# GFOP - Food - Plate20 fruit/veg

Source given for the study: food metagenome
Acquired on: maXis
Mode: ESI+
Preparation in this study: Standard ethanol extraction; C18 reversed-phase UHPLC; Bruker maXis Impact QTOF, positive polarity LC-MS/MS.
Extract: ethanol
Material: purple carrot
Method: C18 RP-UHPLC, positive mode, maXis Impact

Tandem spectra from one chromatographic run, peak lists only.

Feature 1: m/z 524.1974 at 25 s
119.049 : 0.031, 123.043 : 0.113, 127.042 : 0.033, 136.075 : 0.762, 137.079 : 0.091,
145.047 : 0.057, 147.043 : 0.047, 165.054 : 0.750, 166.059 : 0.050, 182.081 : 1.000,
183.083 : 0.130, 276.998 : 0.026, 281.065 : 0.026, 365.115 : 0.035

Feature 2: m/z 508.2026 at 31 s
120.080 : 0.837, 121.084 : 0.090, 131.048 : 0.045, 149.061 : 0.064, 166.086 : 1.000,
167.090 : 0.120

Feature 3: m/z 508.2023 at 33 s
103.054 : 0.021, 120.081 : 0.850, 121.084 : 0.108, 149.059 : 0.057, 166.086 : 1.000,
167.089 : 0.109, 311.073 : 0.021

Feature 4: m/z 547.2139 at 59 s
132.085 : 0.032, 146.059 : 0.101, 159.093 : 0.037, 188.071 : 1.000, 189.074 : 0.089,
205.098 : 0.241, 206.097 : 0.037, 249.064 : 0.036

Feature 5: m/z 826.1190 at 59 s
188.070 : 0.278, 189.073 : 0.042, 203.053 : 0.077, 205.096 : 0.144, 206.101 : 0.021,
622.029 : 1.000, 623.033 : 0.157, 624.036 : 0.029, 644.014 : 0.034

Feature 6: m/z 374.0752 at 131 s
117.032 : 0.078, 135.044 : 0.175, 145.024 : 0.081, 163.039 : 1.000, 164.041 : 0.119,
185.020 : 0.042, 231.014 : 0.032, 255.019 : 0.033, 273.023 : 0.031

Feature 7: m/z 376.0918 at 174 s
117.034 : 0.068, 145.029 : 0.318, 146.032 : 0.045, 149.058 : 0.040, 177.055 : 1.000,
178.056 : 0.122, 185.042 : 0.098, 195.065 : 0.236, 196.069 : 0.034, 201.009 : 0.056,
219.018 : 0.061, 237.025 : 0.059, 269.029 : 0.033, 287.042 : 0.058

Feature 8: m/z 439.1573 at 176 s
136.075 : 0.079, 177.051 : 0.061, 185.042 : 0.156, 201.007 : 0.048, 202.066 : 0.106,
219.014 : 0.052, 259.075 : 0.055, 379.100 : 0.088, 439.157 : 1.000

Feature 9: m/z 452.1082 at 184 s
127.038 : 0.213, 149.021 : 0.427, 182.996 : 0.115, 185.042 : 0.156, 201.004 : 0.085,
267.083 : 0.120, 269.068 : 0.079, 311.073 : 0.309, 329.083 : 1.000, 330.090 : 0.118,
353.084 : 0.121, 393.117 : 0.448, 395.095 : 0.376, 396.098 : 0.072

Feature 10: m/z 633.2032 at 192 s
145.029 : 0.083, 177.054 : 1.000, 178.059 : 0.114, 195.067 : 0.052, 321.094 : 0.143,
339.111 : 0.096, 341.110 : 0.039

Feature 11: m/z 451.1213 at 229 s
135.081 : 0.060, 137.095 : 0.063, 163.075 : 0.040, 165.092 : 0.049, 239.124 : 0.043,
287.056 : 1.000, 287.124 : 0.197, 288.058 : 0.205, 288.128 : 0.035, 289.061 : 0.037,
365.126 : 0.038, 407.128 : 0.092, 449.180 : 0.066, 451.117 : 0.083

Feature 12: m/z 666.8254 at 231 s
129.102 : 0.060, 146.063 : 0.040, 186.123 : 0.039, 249.111 : 0.031, 472.319 : 0.065,
515.790 : 0.029, 540.003 : 0.052, 587.337 : 0.026, 621.935 : 0.022, 622.028 : 1.000,
623.035 : 0.145, 666.824 : 0.139

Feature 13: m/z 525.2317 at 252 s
120.082 : 0.075, 136.075 : 0.054, 177.053 : 0.079, 183.148 : 0.068, 211.144 : 0.075,
277.170 : 0.061, 289.054 : 0.172, 439.235 : 0.070, 463.227 : 0.060, 481.241 : 0.434,
482.243 : 0.090, 507.214 : 0.105, 523.313 : 0.190, 525.232 : 1.000

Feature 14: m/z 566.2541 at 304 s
361.161 : 0.038, 370.202 : 0.071, 371.198 : 0.037, 388.213 : 0.879, 389.213 : 0.179,
390.217 : 0.059, 566.254 : 1.000

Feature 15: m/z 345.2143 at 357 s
148.073 : 0.080, 149.083 : 0.194, 150.087 : 0.048, 175.062 : 0.092, 176.070 : 0.091,
192.089 : 0.184, 193.094 : 0.090, 284.200 : 0.083, 300.196 : 0.076, 302.211 : 0.067,
328.194 : 0.143, 345.217 : 1.000

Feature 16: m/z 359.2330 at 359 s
147.069 : 0.029, 148.075 : 0.088, 161.081 : 0.031, 162.090 : 0.360, 163.092 : 0.034,
174.090 : 0.044, 189.077 : 0.053, 206.106 : 0.028, 207.111 : 0.044, 272.199 : 0.071,
300.195 : 0.046, 314.209 : 0.069, 342.206 : 0.029, 359.233 : 1.000

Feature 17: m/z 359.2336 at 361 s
148.078 : 0.083, 161.082 : 0.058, 162.091 : 0.358, 189.077 : 0.053, 206.107 : 0.073,
207.115 : 0.046, 272.204 : 0.128, 300.193 : 0.049, 359.233 : 1.000

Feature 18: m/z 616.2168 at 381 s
137.058 : 0.442, 161.059 : 0.354, 199.076 : 0.320, 259.073 : 0.192, 263.107 : 0.172,
291.101 : 1.000, 292.104 : 0.202, 295.131 : 0.153, 323.128 : 0.708, 455.988 : 0.119,
475.995 : 0.146, 477.989 : 0.283, 540.005 : 0.574, 558.008 : 0.211

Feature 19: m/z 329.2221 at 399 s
160.072 : 0.092, 172.082 : 0.079, 186.089 : 0.346, 200.107 : 0.166, 214.118 : 0.136,
229.096 : 0.214, 230.099 : 0.083, 244.116 : 0.055, 270.176 : 0.055, 286.218 : 0.062,
329.223 : 1.000

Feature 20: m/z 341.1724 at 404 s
160.077 : 0.150, 172.075 : 0.294, 186.089 : 0.899, 199.098 : 0.161, 200.106 : 0.332,
214.123 : 0.796, 230.194 : 0.156, 242.192 : 0.144, 243.113 : 1.000, 244.118 : 0.164,
245.131 : 0.197, 284.201 : 0.532, 285.204 : 0.205, 298.217 : 0.330

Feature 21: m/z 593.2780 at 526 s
365.108 : 0.034, 460.239 : 0.025, 533.258 : 0.129, 534.253 : 0.064, 591.244 : 0.023,
593.277 : 1.000

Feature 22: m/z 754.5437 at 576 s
184.073 : 0.148, 500.315 : 0.006, 754.545 : 1.000

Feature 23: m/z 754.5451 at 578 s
184.072 : 0.090, 754.544 : 1.000

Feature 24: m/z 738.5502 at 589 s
97.102 : 0.012, 148.997 : 0.019, 164.009 : 0.011, 184.075 : 0.032, 595.478 : 0.012,
597.488 : 0.013, 599.501 : 0.035, 601.522 : 0.022, 738.549 : 1.000

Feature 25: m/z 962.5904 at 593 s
337.274 : 0.013, 681.346 : 0.048, 682.346 : 0.014, 683.362 : 0.056, 684.363 : 0.014,
799.535 : 0.011, 962.590 : 1.000

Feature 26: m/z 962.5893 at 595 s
681.347 : 0.053, 682.353 : 0.019, 683.362 : 0.076, 684.364 : 0.022, 799.538 : 0.015,
962.590 : 1.000

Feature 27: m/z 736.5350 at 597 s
184.075 : 0.015, 482.310 : 0.011, 554.515 : 0.008, 734.548 : 0.007, 736.534 : 1.000

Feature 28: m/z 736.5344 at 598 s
184.073 : 0.011, 482.307 : 0.007, 733.566 : 0.006, 736.534 : 1.000

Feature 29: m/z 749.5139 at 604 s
148.997 : 1.000, 195.002 : 0.151, 309.243 : 0.218, 335.256 : 0.141, 575.507 : 0.340,
601.517 : 0.197, 605.549 : 0.367, 606.555 : 0.244, 621.483 : 0.227, 623.504 : 0.389,
624.505 : 0.167, 746.485 : 0.166, 747.495 : 0.315, 749.506 : 0.789

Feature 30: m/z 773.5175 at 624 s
148.998 : 0.032, 184.075 : 0.061, 195.003 : 0.387, 196.006 : 0.037, 337.273 : 0.032,
493.277 : 0.119, 494.280 : 0.045, 495.275 : 0.034, 521.310 : 0.048, 577.521 : 0.069,
599.503 : 0.043, 631.563 : 0.034, 771.504 : 0.139, 773.517 : 1.000

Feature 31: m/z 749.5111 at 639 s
148.997 : 0.620, 469.275 : 0.102, 575.502 : 0.138, 577.516 : 0.103, 599.499 : 0.063,
601.521 : 0.153, 602.522 : 0.091, 621.479 : 0.125, 623.500 : 0.291, 624.507 : 0.177,
625.513 : 0.070, 746.479 : 0.137, 747.498 : 0.170, 749.516 : 1.000

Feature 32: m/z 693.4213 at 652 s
80.948 : 0.101, 82.946 : 0.047, 190.900 : 0.038, 335.255 : 0.060, 357.236 : 0.045,
365.106 : 0.045, 573.484 : 0.050, 575.509 : 0.055, 595.483 : 0.045, 596.471 : 0.039,
635.467 : 1.000, 636.468 : 0.494, 637.477 : 0.057

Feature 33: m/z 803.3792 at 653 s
635.371 : 0.025, 635.465 : 1.000, 636.467 : 0.414, 637.470 : 0.078, 745.470 : 0.021,
801.547 : 0.148

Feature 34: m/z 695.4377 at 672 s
80.949 : 0.312, 82.945 : 0.078, 573.493 : 0.065, 575.505 : 0.036, 637.394 : 0.039,
637.478 : 1.000, 638.482 : 0.452, 639.491 : 0.108

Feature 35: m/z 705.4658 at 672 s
337.278 : 0.030, 576.516 : 0.114, 637.483 : 1.000, 638.482 : 0.400, 639.484 : 0.089

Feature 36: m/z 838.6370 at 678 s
613.484 : 0.055, 614.493 : 0.026, 771.475 : 0.015, 838.638 : 1.000

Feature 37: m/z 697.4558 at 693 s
80.948 : 0.190, 82.945 : 0.088, 359.258 : 0.031, 573.522 : 0.034, 575.499 : 0.049,
639.350 : 0.038, 639.496 : 1.000, 640.501 : 0.417, 641.501 : 0.098, 697.447 : 0.053

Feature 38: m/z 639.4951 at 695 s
337.277 : 0.039, 338.273 : 0.052, 359.253 : 0.037, 639.496 : 1.000

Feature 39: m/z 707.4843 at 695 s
337.275 : 0.026, 359.251 : 0.034, 639.496 : 1.000, 640.501 : 0.488, 641.506 : 0.104,
642.492 : 0.024

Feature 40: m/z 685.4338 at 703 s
216.922 : 0.016, 685.435 : 1.000

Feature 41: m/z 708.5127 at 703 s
365.108 : 0.036, 439.202 : 0.082, 495.267 : 0.539, 496.265 : 0.133, 551.328 : 0.783,
552.332 : 0.276, 553.340 : 0.035, 607.392 : 1.000, 608.396 : 0.429, 609.402 : 0.084,
663.453 : 0.943, 664.456 : 0.458, 665.463 : 0.065, 705.794 : 0.030

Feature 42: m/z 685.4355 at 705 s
685.436 : 1.000

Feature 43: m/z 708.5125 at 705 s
439.204 : 0.085, 440.209 : 0.029, 495.266 : 0.560, 496.270 : 0.207, 497.273 : 0.029,
551.329 : 0.819, 552.332 : 0.309, 553.337 : 0.055, 607.392 : 1.000, 608.394 : 0.430,
609.403 : 0.090, 663.454 : 0.892, 664.457 : 0.469, 665.464 : 0.100

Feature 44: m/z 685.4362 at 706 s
685.436 : 1.000

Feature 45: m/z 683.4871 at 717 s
90.976 : 0.048, 615.496 : 1.000, 616.503 : 0.392, 617.506 : 0.070

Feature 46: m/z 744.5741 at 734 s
148.996 : 0.093, 158.965 : 0.024, 301.208 : 0.040, 465.248 : 0.027, 467.253 : 0.029,
489.221 : 0.030, 600.510 : 0.025, 601.514 : 0.032, 623.495 : 0.034, 676.586 : 1.000,
677.589 : 0.490, 678.595 : 0.148, 699.567 : 0.029, 742.427 : 0.031

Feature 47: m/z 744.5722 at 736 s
148.997 : 0.054, 195.004 : 0.028, 360.248 : 0.021, 465.237 : 0.023, 467.256 : 0.028,
619.468 : 0.021, 623.505 : 0.026, 676.586 : 1.000, 677.588 : 0.507, 678.592 : 0.113,
698.584 : 0.025, 741.439 : 0.025

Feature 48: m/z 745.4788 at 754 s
148.998 : 0.105, 170.978 : 0.141, 195.003 : 0.068, 301.214 : 0.116, 323.197 : 0.058,
325.209 : 0.044, 465.237 : 0.048, 467.252 : 0.081, 489.236 : 0.048, 490.241 : 0.045,
601.517 : 0.120, 623.500 : 0.064, 743.466 : 0.237, 745.477 : 1.000

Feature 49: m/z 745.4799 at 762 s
148.998 : 0.197, 158.964 : 0.045, 170.976 : 0.108, 301.208 : 0.068, 465.246 : 0.051,
467.254 : 0.117, 489.236 : 0.081, 601.512 : 0.073, 619.474 : 0.076, 623.508 : 0.078,
690.602 : 0.059, 743.457 : 0.258, 745.475 : 1.000
